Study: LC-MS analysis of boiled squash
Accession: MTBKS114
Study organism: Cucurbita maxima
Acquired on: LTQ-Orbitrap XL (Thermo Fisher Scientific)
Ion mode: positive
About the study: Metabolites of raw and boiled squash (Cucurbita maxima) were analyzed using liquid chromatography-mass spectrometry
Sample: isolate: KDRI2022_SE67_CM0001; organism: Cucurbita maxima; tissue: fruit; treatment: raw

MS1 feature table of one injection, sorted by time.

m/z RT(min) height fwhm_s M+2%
321.082 15.22 1.8e5 10 -
412.146 15.22 1.8e5 7 -
338.108 15.22 1.2e5 8 -
326.087 15.27 2.2e5 10 -
338.181 15.27 1.7e5 10 -
293.123 15.27 1.3e5 8 -
546.211 15.27 9.7e4 10 -
328.160 15.27 9.4e4 8 -
221.092 15.30 4.7e5 20 -
583.288 15.30 2.6e5 8 -
583.037 15.30 2.5e5 8 -
414.197 15.30 1.5e5 14 -
310.149 15.30 1.5e5 8 -
261.144 15.30 9.8e4 9 -
583.789 15.30 8.1e4 8 -
777.047 15.30 7.2e4 8 -
242.100 15.33 4.3e5 8 -
265.176 15.33 3.5e5 11 -
461.210 15.33 3.2e5 8 -
290.081 15.33 1.2e5 9 -
258.074 15.33 1.2e5 8 -
158.036 15.33 1.2e5 9 -
247.129 15.33 7.7e4 8 -
492.207 15.35 1.1e5 8 -
220.123 15.35 1.1e5 13 -
349.160 15.35 8.6e4 8 -
403.146 15.35 8.2e4 6 -
598.234 15.35 7.2e4 8 -
309.118 15.35 7.0e4 9 -
409.149 15.38 7.0e4 8 -
277.118 15.46 1.9e5 18 -
235.184 15.49 2.3e5 13 -
316.085 15.49 8.1e4 8 -
396.151 15.54 1.8e5 8 -
360.132 15.57 2.5e5 10 -
318.155 15.57 1.9e5 8 -
307.102 15.57 1.2e5 10 -
370.171 15.57 1.1e5 8 -
267.144 15.60 1.7e5 8 -
189.123 15.60 1.1e5 8 -
378.176 15.60 7.0e4 8 -
456.143 15.65 1.4e5 8 24
160.097 15.65 7.2e4 9 -
399.186 15.68 1.4e5 14 -
568.166 15.68 1.1e5 10 -
585.193 15.68 1.1e5 9 -
281.159 15.68 9.5e4 7 -
710.308 15.68 9.1e4 9 -
119.107 15.68 7.7e4 9 -
693.281 15.68 7.4e4 9 -
424.254 15.71 2.0e5 9 -
1148.761 15.71 1.1e5 137 7
452.285 15.71 1.0e5 9 -
209.154 15.71 1.0e5 9 -
199.180 15.71 9.4e4 957 -
389.217 15.71 7.0e4 9 -
224.092 15.82 9.3e4 9 -
410.165 15.85 2.3e5 9 -
674.259 15.85 2.1e5 7 -
386.202 15.85 1.6e5 9 -
551.853 15.85 7.2e4 92 -
196.091 15.88 1.4e5 1044 -
235.175 15.88 1.3e5 38 -
332.134 15.91 4.5e5 9 -
353.134 15.91 2.3e5 9 -
247.129 15.91 2.3e5 9 -
255.134 15.91 1.0e5 9 -
360.165 15.91 7.8e4 9 -
261.144 15.94 1.5e5 9 -
146.118 16.00 3.8e5 9 -
456.143 16.00 1.2e5 11 -
100.112 16.00 9.6e4 61 -
384.186 16.03 5.9e5 9 -
359.112 16.03 2.6e5 9 -
412.217 16.03 1.6e5 7 -
295.102 16.03 8.4e4 7 -
234.097 16.09 1.2e5 9 -
235.175 16.14 1.5e5 53 -
356.155 16.14 8.0e4 9 -
1146.754 16.17 4.4e5 137 -
548.255 16.17 1.5e5 9 -
212.600 16.17 1.0e5 9 -
247.129 16.20 2.9e5 14 -
353.134 16.20 2.0e5 9 -
189.980 16.20 1.6e5 1017 -
590.244 16.23 8.6e4 7 -
423.128 16.26 6.9e5 7 -
441.139 16.26 5.7e5 9 -
458.166 16.26 5.2e5 9 -
486.197 16.26 9.9e4 9 -
463.121 16.26 7.3e4 9 -
373.127 16.29 1.0e5 10 -
150.058 16.29 8.2e4 10 -
582.239 16.32 1.9e5 8 -
284.207 16.35 5.5e5 10 -
420.223 16.35 3.4e5 8 -
223.133 16.35 3.4e5 8 -
385.185 16.35 2.3e5 8 -
403.196 16.35 2.0e5 8 -
448.254 16.35 1.9e5 10 -
239.149 16.35 9.6e4 10 -
392.148 16.35 8.5e4 10 -
356.155 16.37 1.2e5 10 -
391.100 16.37 8.9e4 8 -
442.157 16.37 7.8e4 8 -
266.069 16.37 7.5e4 10 -
307.102 16.40 4.3e5 8 -
375.126 16.40 2.6e5 8 -
289.092 16.40 2.3e5 8 -
353.144 16.40 1.8e5 8 -
163.060 16.40 1.7e5 14 -
423.108 16.40 1.2e5 8 -
986.484 16.40 7.8e4 8 -
271.081 16.40 7.2e4 8 -
738.339 16.42 8.4e4 8 -
261.108 16.45 9.5e4 10 -
754.371 16.48 2.8e5 6 -
391.157 16.48 2.6e5 8 -
237.133 16.48 2.2e5 8 -
994.500 16.48 2.1e5 6 -
369.175 16.48 1.9e5 8 -
259.081 16.48 1.6e5 8 -
397.170 16.48 1.5e5 8 -
786.165 16.48 1.5e5 8 -
393.133 16.48 1.4e5 8 -
977.449 16.48 1.2e5 8 -
442.228 16.48 1.2e5 8 -
204.065 16.48 1.1e5 8 -
407.131 16.48 9.8e4 8 -
389.119 16.48 9.4e4 8 -
439.101 16.48 9.2e4 6 -
348.070 16.48 8.8e4 6 -
339.155 16.48 8.0e4 8 -
428.212 16.48 7.9e4 11 -
759.326 16.48 7.8e4 6 -
253.118 16.51 2.7e5 8 -
666.279 16.51 1.2e5 8 -
212.051 16.51 9.9e4 8 -
297.144 16.51 9.5e4 8 -
683.229 16.51 7.5e4 8 -
298.186 16.56 3.5e5 9 -
353.134 16.56 2.9e5 9 -
102.091 16.56 1.8e5 137 -
400.182 16.56 1.1e5 7 -
367.150 16.56 7.4e4 13 -
370.113 16.56 7.0e4 9 -
396.186 16.59 1.9e5 9 -
306.064 16.59 9.6e4 10 -
176.074 16.59 8.1e4 9 -
590.244 16.62 2.0e5 9 -
642.208 16.62 8.2e4 9 -
393.154 16.62 8.1e4 9 -
375.144 16.62 7.5e4 9 -
146.118 16.62 7.3e4 10 -
361.128 16.68 1.6e5 7 -
397.149 16.68 1.3e5 7 -
442.207 16.68 1.3e5 7 -
261.144 16.68 1.1e5 8 -
419.131 16.68 8.5e4 8 -
469.145 16.73 8.5e4 8 -
398.181 16.76 8.6e4 8 -
307.168 16.79 2.5e5 10 -
235.176 16.79 1.7e5 48 -
218.139 16.79 1.2e5 7 -
503.187 16.79 9.5e4 8 -
298.092 16.79 7.5e4 8 -
642.207 16.82 8.7e4 9 -
427.160 16.85 2.0e5 7 -
376.046 16.85 7.0e4 14 -
132.102 16.88 6.5e5 38 -
690.297 16.88 4.2e5 9 -
235.187 16.88 1.2e5 25 -
329.138 16.88 1.0e5 9 -
388.175 16.88 8.5e4 9 -
511.217 16.88 8.1e4 9 -
673.270 16.88 8.0e4 9 -
347.149 16.88 7.1e4 9 -
326.144 16.90 9.4e4 9 -
379.136 16.93 8.9e4 7 -
191.978 16.93 7.2e4 140 -
133.065 16.96 5.9e5 5 -
203.128 16.96 8.2e4 8 -
130.008 16.96 8.1e4 197 -
414.233 16.99 1.4e5 8 -
295.102 16.99 1.1e5 8 -
391.157 16.99 8.8e4 8 -
441.190 16.99 7.3e4 8 -
814.988 17.02 1.6e5 23 93
818.982 17.02 8.7e4 23 31
454.267 17.04 2.1e5 10 -
454.518 17.04 2.0e5 10 -
188.070 17.04 1.8e5 8 -
363.615 17.04 1.5e5 8 -
247.108 17.04 1.0e5 8 -
363.816 17.07 1.1e5 8 -
691.317 17.07 7.2e4 8 -
708.344 17.10 8.8e4 8 -
708.264 17.12 7.4e4 8 -
398.202 17.15 1.2e5 11 -
573.265 17.18 4.9e5 8 -
206.095 17.18 3.6e5 5 -
643.932 17.18 2.4e5 12 -
536.778 17.18 2.2e5 14 -
536.945 17.18 2.0e5 12 -
529.239 17.18 1.7e5 7 -
613.297 17.18 1.4e5 6 -
644.333 17.18 1.4e5 14 -
643.731 17.18 1.3e5 14 -
585.265 17.20 3.3e5 7 -
261.144 17.20 3.1e5 9 -
536.611 17.20 9.7e4 15 -
804.664 17.20 8.4e4 9 -
608.273 17.20 8.2e4 10 -
895.407 17.20 8.0e4 10 -
644.533 17.20 7.6e4 10 -
644.132 17.22 1.9e5 15 -
159.092 17.22 7.8e4 7 -
601.260 17.25 6.7e5 6 -
623.245 17.25 4.2e5 7 -
561.171 17.25 1.2e5 9 -
645.229 17.25 9.3e4 6 -
607.286 17.25 7.0e4 14 -
379.160 17.27 3.2e5 8 -
414.197 17.27 2.6e5 6 -
397.170 17.27 2.1e5 8 -
931.356 17.27 1.2e5 6 -
419.152 17.27 9.7e4 7 -
615.255 17.27 8.3e4 6 -
614.244 17.27 7.0e4 7 -
436.181 17.30 3.5e5 8 -
393.154 17.30 1.1e5 8 -
442.228 17.30 8.0e4 8 -
222.116 17.30 7.0e4 15 -
649.297 17.32 6.3e5 8 6
538.231 17.32 4.2e5 6 -
107.049 17.32 3.4e5 6 -
727.266 17.32 2.0e5 6 -
744.292 17.32 2.0e5 8 -
374.108 17.32 1.1e5 8 -
445.207 17.35 5.9e5 6 -
467.189 17.35 2.5e5 6 -
490.264 17.35 2.4e5 6 -
235.185 17.35 2.1e5 96 -
247.133 17.35 1.1e5 6 -
1032.515 17.35 1.0e5 6 -
469.165 17.35 9.3e4 8 -
328.233 17.37 4.5e5 8 -
300.201 17.37 8.7e4 9 -
607.250 17.40 6.2e5 12 8
281.113 17.40 2.5e5 13 -
864.386 17.40 9.8e4 8 -
420.197 17.40 9.6e4 9 -
822.339 17.43 5.5e5 6 -
441.115 17.43 3.2e5 9 -
473.123 17.43 3.2e5 9 -
213.091 17.43 3.0e5 6 -
1011.492 17.43 2.9e5 9 -
829.271 17.43 2.3e5 6 -
429.139 17.43 2.0e5 6 -
1011.434 17.43 1.7e5 8 15
827.294 17.43 1.7e5 6 13
135.102 17.43 1.3e5 8 -
462.197 17.43 1.0e5 6 -
683.266 17.43 1.0e5 8 -
221.057 17.43 1.0e5 9 -
510.079 17.43 9.5e4 9 -
269.102 17.43 8.6e4 6 -
503.084 17.43 8.6e4 9 -
464.212 17.43 8.4e4 9 -
1213.069 17.43 8.1e4 6 -
333.206 17.43 7.1e4 8 -
534.254 17.43 7.1e4 8 -
814.988 17.45 1.1e5 30 105
107.050 17.45 1.1e5 6 -
808.324 17.45 7.7e4 6 -
406.171 17.48 4.6e5 8 -
424.254 17.48 4.1e5 8 -
167.070 17.48 2.7e5 7 -
329.123 17.48 1.6e5 8 -
434.202 17.48 1.1e5 8 -
389.217 17.48 1.0e5 8 -
227.164 17.48 8.6e4 8 -
371.206 17.48 8.2e4 8 -
452.285 17.48 7.1e4 7 -
215.139 17.51 1.2e5 8 -
822.376 17.51 8.3e4 8 -
279.134 17.51 7.4e4 8 -
178.134 17.51 7.2e4 8 -
448.254 17.53 4.9e5 8 -
241.143 17.53 3.9e5 7 -
425.178 17.53 2.3e5 8 -
205.122 17.53 2.0e5 8 -
590.244 17.53 1.7e5 8 -
385.185 17.53 1.6e5 8 -
393.154 17.53 1.0e5 7 -
1011.509 17.53 1.0e5 7 -
822.412 17.53 7.0e4 7 -
538.231 17.56 1.6e5 7 -
193.122 17.56 1.5e5 8 -
294.083 17.56 8.9e4 7 -
306.137 17.59 9.0e4 9 -
481.229 17.59 7.2e4 7 -
504.226 17.62 3.2e5 7 -
490.210 17.62 1.8e5 9 -
346.149 17.62 1.8e5 9 -
576.211 17.62 8.4e4 7 -
234.097 17.62 7.8e4 9 -
316.212 17.62 7.0e4 9 -
342.212 17.65 2.4e5 9 -
186.076 17.65 1.5e5 10 -
158.081 17.65 1.0e5 10 -
163.075 17.68 5.3e5 9 -
131.049 17.68 2.4e5 9 -
360.165 17.68 2.2e5 9 -
454.164 17.68 1.4e5 9 -
365.121 17.68 8.4e4 7 -
794.326 17.74 1.2e5 7 -
318.118 17.76 3.1e5 9 -
361.139 17.76 2.6e5 9 -
139.039 17.76 1.8e5 9 -
323.074 17.76 9.7e4 9 -
301.092 17.76 9.5e4 9 -
222.076 17.76 9.4e4 9 -
403.157 17.76 9.0e4 15 -
370.207 17.79 6.8e5 7 -
347.131 17.79 3.1e5 9 -
117.091 17.79 2.9e5 7 -
175.148 17.79 2.3e5 9 -
353.196 17.79 1.5e5 9 -
649.291 17.79 1.4e5 7 -
351.166 17.79 1.4e5 9 -
666.318 17.79 1.3e5 7 -
395.113 17.79 1.2e5 9 -
406.243 17.79 1.2e5 7 -
722.344 17.79 7.9e4 7 -
434.275 17.79 7.7e4 9 -
173.132 17.79 7.4e4 7 -
363.105 17.79 7.2e4 9 -
752.334 17.82 3.1e5 7 -
349.201 17.82 2.4e5 9 -
728.276 17.82 1.1e5 7 -
428.191 17.85 5.6e5 9 -
357.133 17.85 4.7e5 7 -
564.301 17.85 4.3e5 9 -
347.149 17.85 2.6e5 9 -
1015.494 17.85 2.4e5 9 -
369.154 17.85 2.2e5 9 -
329.138 17.85 1.7e5 9 -
385.222 17.85 1.6e5 9 -
411.165 17.85 1.3e5 7 -
499.139 17.85 1.2e5 9 -
404.191 17.85 1.1e5 9 -
311.128 17.85 7.6e4 9 -
433.147 17.85 7.5e4 9 -
838.349 17.85 7.0e4 7 -
426.233 17.88 3.6e5 14 -
295.102 17.88 2.4e5 14 -
808.360 17.88 1.8e5 9 -
486.179 17.88 1.0e5 19 -
457.112 17.88 8.6e4 9 -
439.217 17.91 6.0e5 9 -
456.244 17.91 1.6e5 7 -
298.092 17.91 1.1e5 9 -
803.418 17.91 1.0e5 7 -
484.275 17.91 1.0e5 7 -
319.151 17.91 9.5e4 7 -
596.328 17.94 2.3e5 10 -
234.134 17.94 1.9e5 9 -
504.226 17.94 1.4e5 7 -
785.407 17.94 1.0e5 9 -
672.286 17.94 7.5e4 7 -
676.274 17.96 2.3e5 7 -
400.218 17.99 1.1e5 9 -
474.218 18.02 1.3e5 9 -
384.186 18.02 8.3e4 9 -
562.286 18.05 6.0e5 9 -
365.196 18.05 5.7e5 9 -
427.157 18.05 4.2e5 7 -
319.190 18.05 1.4e5 9 -
347.185 18.05 1.1e5 9 -
538.232 18.05 1.0e5 9 -
359.134 18.05 8.5e4 9 -
567.241 18.05 8.3e4 9 -
707.297 18.05 7.2e4 9 -
313.143 18.08 4.5e5 7 -
657.275 18.08 3.0e5 7 -
495.222 18.08 2.6e5 7 -
331.154 18.08 2.6e5 7 -
372.180 18.08 2.5e5 7 -
383.206 18.08 2.4e5 14 -
174.149 18.08 2.4e5 7 -
379.138 18.08 1.3e5 9 -
702.333 18.08 1.1e5 7 -
511.217 18.08 1.0e5 7 -
679.257 18.08 9.0e4 10 -
197.081 18.08 8.1e4 9 -
329.174 18.08 7.5e4 7 -
295.129 18.11 4.2e5 9 -
340.196 18.11 3.1e5 9 -
325.092 18.11 1.7e5 9 -
